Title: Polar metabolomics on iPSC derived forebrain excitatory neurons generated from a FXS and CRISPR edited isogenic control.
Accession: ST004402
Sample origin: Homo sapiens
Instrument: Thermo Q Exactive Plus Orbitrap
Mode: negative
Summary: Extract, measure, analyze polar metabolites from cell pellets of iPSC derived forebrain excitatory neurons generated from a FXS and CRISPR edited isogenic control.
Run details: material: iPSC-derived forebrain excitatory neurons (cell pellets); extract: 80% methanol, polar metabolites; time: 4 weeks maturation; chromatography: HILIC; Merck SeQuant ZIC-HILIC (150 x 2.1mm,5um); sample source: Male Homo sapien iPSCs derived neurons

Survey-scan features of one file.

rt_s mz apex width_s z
629 135.970 4.8e4 118 -
629 201.089 4.3e4 44 -
629 218.104 4.1e4 37 -
629 115.050 3.9e4 25 -
629 126.019 3.4e4 16 -
631 117.020 1.3e5 9 -
631 76.003 6.7e4 35 -
631 123.030 5.7e4 26 -
631 137.054 4.8e4 6 -
631 158.054 4.5e4 18 -
631 108.032 4.3e4 41 -
631 218.068 4.2e4 13 -
631 153.030 4.1e4 22 -
631 134.054 3.7e4 9 -
632 178.883 1.1e5 52 -
632 149.008 9.7e4 15 -
632 132.039 6.9e4 38 -
632 240.089 6.6e4 20 -
632 170.046 6.5e4 44 -
632 252.952 5.1e4 13 -
632 172.070 5.0e4 25 -
632 207.088 4.6e4 12 -
632 117.045 4.6e4 44 -
632 155.045 4.5e4 29 -
632 181.051 4.2e4 10 -
632 122.071 4.0e4 12 -
632 119.035 3.9e4 12 -
632 219.088 3.8e4 13 -
632 215.068 3.7e4 22 -
632 119.043 3.6e4 9 -
632 195.067 3.5e4 10 -
632 129.018 3.5e4 9 -
632 200.173 3.3e4 6 -
634 209.030 1.6e5 16 -
634 282.963 5.0e4 6 -
634 135.038 3.5e4 9 -
634 440.133 5.1e4 12 -
635 387.045 3.6e4 10 -
637 271.057 2.1e5 9 1
637 117.020 1.1e5 9 -
637 143.035 7.4e4 42 -
637 144.019 4.9e4 16 -
637 456.847 4.7e4 31 -
637 220.084 4.0e4 7 -
637 123.038 3.4e4 6 -
638 115.029 5.7e4 16 -
638 147.055 4.8e4 42 -
638 186.067 3.9e4 12 -
638 131.043 3.7e4 20 -
638 178.073 3.5e4 9 -
638 213.185 3.5e4 10 -
638 192.066 3.3e4 7 -
640 532.843 5.7e4 40 -
640 454.839 4.2e4 41 -
640 236.903 2.2e5 70 -
640 336.888 1.2e5 47 -
641 314.881 4.8e4 28 -
641 330.871 4.0e4 31 -
641 158.081 3.5e4 12 -
641 103.039 3.3e4 23 -
641 434.865 9.4e4 53 -
641 434.852 3.9e4 50 -
642 338.067 5.8e4 10 -
642 170.976 5.0e4 13 -
642 96.976 4.7e4 19 -
642 169.984 4.1e4 12 -
642 200.173 3.4e4 13 -
644 256.995 7.8e4 18 -
644 150.970 4.7e4 12 -
645 322.078 1.6e5 13 1
647 352.968 1.2e5 13 -
647 332.969 8.5e4 16 -
647 124.039 5.2e4 60 -
647 158.943 3.6e4 25 -
647 78.955 3.5e4 22 -
647 510.990 7.6e4 11 1
648 236.980 4.4e4 18 -
648 205.035 3.8e4 16 -
650 356.862 4.2e4 41 -
650 254.977 3.3e4 15 -
650 422.974 8.0e4 9 1
651 165.040 7.1e4 37 -
651 186.964 4.2e4 15 -
651 244.952 3.4e4 9 -
653 117.019 1.2e5 7 -
653 94.040 4.9e4 22 -
653 192.077 3.7e4 7 -
653 246.062 5.2e4 10 -
653 228.921 5.1e4 13 -
654 108.038 1.2e5 42 -
654 89.013 1.1e5 16 -
654 147.030 1.0e5 22 -
654 176.046 8.4e4 42 -
654 185.046 6.7e4 16 -
654 176.082 5.7e4 42 -
654 200.986 5.6e4 16 -
654 190.062 5.6e4 42 -
654 362.067 5.3e4 10 1
654 188.093 5.2e4 42 -
654 172.070 4.9e4 13 -
654 212.057 4.9e4 39 -
654 180.077 4.8e4 44 -
654 215.057 4.7e4 13 -
654 144.019 4.6e4 16 -
654 123.030 4.6e4 28 -
654 146.046 4.4e4 15 -
654 219.088 4.1e4 16 -
654 195.067 4.1e4 10 -
654 181.051 3.7e4 18 -
654 187.098 3.6e4 16 -
654 207.088 3.5e4 19 -
656 224.094 7.0e4 10 -
656 588.076 5.1e4 13 1
656 220.084 4.6e4 16 -
656 158.054 4.5e4 22 -
656 149.082 4.1e4 13 -
657 264.943 7.9e4 14 -
657 333.029 3.5e4 12 -
657 633.128 9.5e4 10 1
657 669.061 8.0e4 13 1
657 668.066 7.3e4 13 -
659 151.039 3.9e4 13 -
659 92.032 3.5e4 12 -
660 667.066 1.5e5 13 -
660 247.057 1.4e5 12 1
660 261.073 1.2e5 11 -
660 709.117 4.8e4 15 -
660 119.035 3.9e4 9 -
660 164.065 3.7e4 12 -
661 229.046 7.8e4 11 1
661 282.953 6.1e4 13 -
661 149.054 3.6e4 9 -
663 96.963 7.5e4 7 -
663 158.126 4.2e4 74 -
664 216.919 2.3e5 16 -
664 352.959 1.5e5 16 -
664 254.904 1.3e5 12 -
664 98.963 1.1e5 13 -
664 96.955 1.0e5 7 -
664 118.941 8.0e4 15 -
664 314.896 6.8e4 15 -
666 97.958 1.3e5 15 -
666 79.956 8.6e4 10 -
666 196.932 6.2e4 12 -
666 236.893 6.0e4 12 -
666 195.926 5.2e4 9 -
666 176.916 4.4e4 7 -
666 96.989 4.1e4 13 -
666 115.014 3.9e4 10 -
666 96.928 3.6e4 10 -
666 272.915 3.3e4 10 -
667 196.923 2.4e5 10 -
667 96.962 1.3e5 9 -
667 336.878 7.0e4 16 -
667 336.868 4.5e4 10 -
667 252.915 4.3e4 12 -
669 482.962 1.6e5 23 -
670 219.175 3.6e4 9 -
672 98.965 3.6e4 6 -
673 163.039 3.7e4 6 -
673 191.027 3.6e4 6 -
675 85.028 2.3e5 20 -
675 151.075 3.5e4 16 -
678 74.023 2.1e5 311 -
678 117.020 1.8e5 6 -
678 243.100 9.2e4 4 -
678 104.024 9.1e4 6 -
678 137.046 7.1e4 4 -
678 212.057 6.0e4 32 -
678 144.019 5.5e4 34 -
678 126.030 4.8e4 19 -
678 119.035 4.5e4 9 -
678 178.073 4.2e4 7 -
678 215.068 4.0e4 9 -
678 135.038 3.7e4 10 -
678 119.043 3.6e4 10 -
678 187.081 3.4e4 9 -
678 155.045 3.3e4 6 -
678 231.100 3.3e4 4 -
681 338.989 1.3e5 26 1
681 175.024 1.1e5 13 -
681 191.028 4.4e4 12 -
681 157.013 4.3e4 10 -
681 314.881 4.1e4 49 -
682 205.035 5.3e4 12 -
682 604.071 4.6e4 13 1
682 146.046 4.6e4 19 -
682 330.871 3.9e4 47 -
682 94.971 3.3e4 41 -
683 117.019 9.2e4 10 -
683 143.035 7.3e4 16 -
683 220.084 3.6e4 3 -
683 83.013 3.5e4 10 -
683 117.055 3.4e4 10 -
683 192.077 3.4e4 12 -
683 115.014 3.3e4 7 -
685 98.973 3.9e4 12 -
686 200.173 3.3e4 12 -
688 336.888 1.2e5 81 -
688 434.865 6.8e4 45 -
689 216.915 4.5e4 12 -
691 254.913 1.9e5 51 -
691 236.903 1.1e5 53 -
691 213.186 3.5e4 46 -
692 117.019 1.7e5 6 -
692 228.089 1.6e5 17 -
692 170.046 8.7e4 26 -
692 162.030 8.6e4 49 -
692 241.084 8.6e4 17 -
692 223.073 8.2e4 9 -
692 292.924 7.9e4 33 -
692 188.093 7.8e4 29 -
692 158.054 7.4e4 19 -
692 215.093 6.5e4 58 -
692 115.029 6.3e4 36 -
692 147.055 6.0e4 32 -
692 108.032 5.7e4 17 -
692 227.068 5.4e4 3 -
692 215.068 5.4e4 17 -
692 94.040 5.3e4 19 -
692 192.077 5.2e4 15 -
692 220.084 4.9e4 4 -
692 136.014 4.8e4 13 -
692 97.003 4.8e4 16 -
692 201.089 4.7e4 35 -
692 164.065 4.7e4 15 -
692 207.088 4.7e4 26 -
692 160.070 4.7e4 32 -
692 229.073 4.6e4 4 -
692 84.019 4.6e4 16 -
692 131.060 4.5e4 13 -
692 106.036 4.5e4 9 -
692 192.088 4.4e4 6 -
692 95.060 4.4e4 6 -
692 188.082 4.4e4 15 -
692 168.041 4.3e4 17 -
692 122.071 4.3e4 22 -
692 259.095 4.2e4 10 -
692 217.084 4.1e4 15 -
692 456.847 4.0e4 70 -
692 93.045 3.9e4 17 -
692 180.041 3.8e4 12 -
692 270.111 3.7e4 5 -
692 234.100 3.7e4 9 -
692 238.085 3.6e4 11 -
692 155.045 3.5e4 35 -
692 134.054 3.5e4 13 -
692 226.109 3.5e4 16 -
692 106.048 3.5e4 23 -
692 72.992 3.3e4 16 -
695 254.876 4.6e4 84 -
695 304.079 3.3e4 12 -
697 141.066 4.7e4 36 -
697 181.051 4.4e4 15 -
697 124.039 4.0e4 77 -
697 119.043 3.8e4 17 -
697 151.076 3.5e4 55 -
698 154.965 1.3e5 16 -
698 216.916 4.3e4 64 -
698 131.043 3.8e4 22 -
698 71.013 3.3e4 19 -
701 238.910 7.6e4 74 -
702 174.946 2.4e5 87 -
705 131.082 5.0e4 19 -
705 422.088 3.6e4 10 -
710 94.003 1.6e5 15 -
710 117.020 1.4e5 22 -
710 98.035 7.1e4 6 -
710 123.030 6.2e4 28 -
710 189.041 5.8e4 35 -
710 180.077 5.7e4 58 -
710 94.040 5.2e4 6 -
710 100.003 5.1e4 26 -
710 84.019 4.9e4 9 -
710 115.014 4.8e4 19 -
710 153.030 4.4e4 6 -
710 206.068 4.3e4 7 -
710 93.045 4.2e4 10 -
710 182.056 4.2e4 7 -
710 126.030 4.1e4 16 -
710 187.098 4.0e4 32 -
710 126.019 3.9e4 48 -
710 189.089 3.5e4 19 -
710 200.173 3.4e4 7 -
710 121.003 3.3e4 6 -
711 215.057 3.4e4 10 -
713 90.932 4.4e4 80 -
713 404.132 4.1e4 10 -
714 240.089 7.4e4 10 -
714 187.073 6.0e4 38 -
714 201.089 5.3e4 10 -
714 227.105 4.4e4 10 -
714 131.043 4.4e4 7 -
714 259.095 4.0e4 4 -
714 186.041 3.4e4 6 -
715 164.065 4.9e4 15 -
715 302.052 4.4e4 10 -
715 135.038 3.9e4 10 -
715 123.038 3.6e4 9 -
718 139.006 4.5e4 68 -
720 156.942 4.0e4 13 -
721 94.003 1.7e5 10 -
721 117.019 1.6e5 6 -
721 92.032 3.7e4 28 -
721 141.030 3.5e4 35 -
724 220.084 4.5e4 12 -
726 117.019 1.1e5 7 -
726 160.892 3.7e4 16 -
726 104.034 3.5e4 12 -
726 158.892 3.4e4 9 -
727 386.034 7.6e4 13 1
728 236.870 3.8e4 20 -
728 119.043 3.7e4 9 -
728 211.097 3.7e4 41 -
728 186.067 3.4e4 7 -
728 294.868 3.3e4 61 -
730 117.020 1.2e5 9 -
730 94.040 5.3e4 9 -
730 200.173 5.1e4 12 -
730 238.898 4.1e4 71 -
730 130.929 4.0e4 28 -
730 192.066 3.5e4 9 -
730 180.041 3.3e4 19 -
731 122.071 3.6e4 28 -
731 137.054 3.3e4 22 -
731 127.014 3.3e4 10 -
733 220.899 5.4e4 23 -
733 158.081 4.2e4 17 -
737 177.041 7.6e4 20 -
737 118.004 5.5e4 29 -
737 146.046 5.2e4 22 -
737 178.073 4.7e4 29 -
737 186.067 4.0e4 10 -
737 134.054 3.5e4 6 -
737 194.056 3.4e4 13 -
739 160.062 1.0e5 29 -
739 143.035 9.8e4 17 -
739 132.019 8.1e4 36 -
739 132.039 7.6e4 20 -
739 104.024 6.8e4 19 -
739 119.043 5.7e4 9 -
739 119.035 5.7e4 7 -
739 160.070 5.2e4 29 -
739 108.032 5.1e4 17 -
739 153.030 5.1e4 19 -
739 197.083 4.9e4 36 -
739 192.077 4.5e4 33 -
739 181.051 4.4e4 20 -
739 123.038 4.2e4 6 -
739 195.067 4.1e4 15 -
739 129.018 4.1e4 9 -
739 176.065 4.1e4 9 -
739 164.065 4.0e4 20 -
739 197.057 4.0e4 16 -
739 278.891 3.9e4 15 -
739 215.057 3.9e4 26 -
739 168.041 3.9e4 29 -
739 141.066 3.8e4 31 -
739 231.100 3.8e4 9 -
739 131.060 3.6e4 10 -
739 187.098 3.6e4 15 -
739 153.066 3.4e4 9 -
739 250.085 3.3e4 7 -
739 226.084 3.3e4 9 -
740 205.073 1.2e5 68 -
740 137.046 7.1e4 9 -
740 149.035 6.7e4 22 -
740 76.003 6.5e4 38 -
740 84.019 5.6e4 9 -
740 218.104 5.2e4 73 -
740 72.992 4.2e4 9 -
740 201.089 4.2e4 25 -
740 103.039 3.7e4 26 -
740 127.014 3.7e4 9 -
740 149.082 3.4e4 13 -
740 164.057 3.3e4 7 -
742 234.914 6.1e4 70 -
743 274.873 5.4e4 25 -
743 152.001 4.1e4 22 -
744 252.924 7.2e4 69 -
744 154.946 3.4e4 17 -
744 485.199 3.3e4 16 -
746 260.893 6.2e4 74 -
746 162.959 3.6e4 19 -
746 94.037 3.3e4 12 -
749 197.894 3.5e4 29 -
750 243.100 9.7e4 3 -
750 119.035 6.2e4 6 -
750 94.040 5.9e4 19 -
750 97.003 5.3e4 9 -
750 168.041 4.1e4 6 -
750 182.056 3.8e4 6 -
750 188.082 3.5e4 16 -
750 123.038 3.4e4 7 -
750 71.012 3.4e4 28 -
750 238.084 3.4e4 4 -
750 217.084 3.3e4 7 -
752 170.942 9.3e4 17 -
752 178.883 8.9e4 31 -
752 220.084 4.5e4 4 -
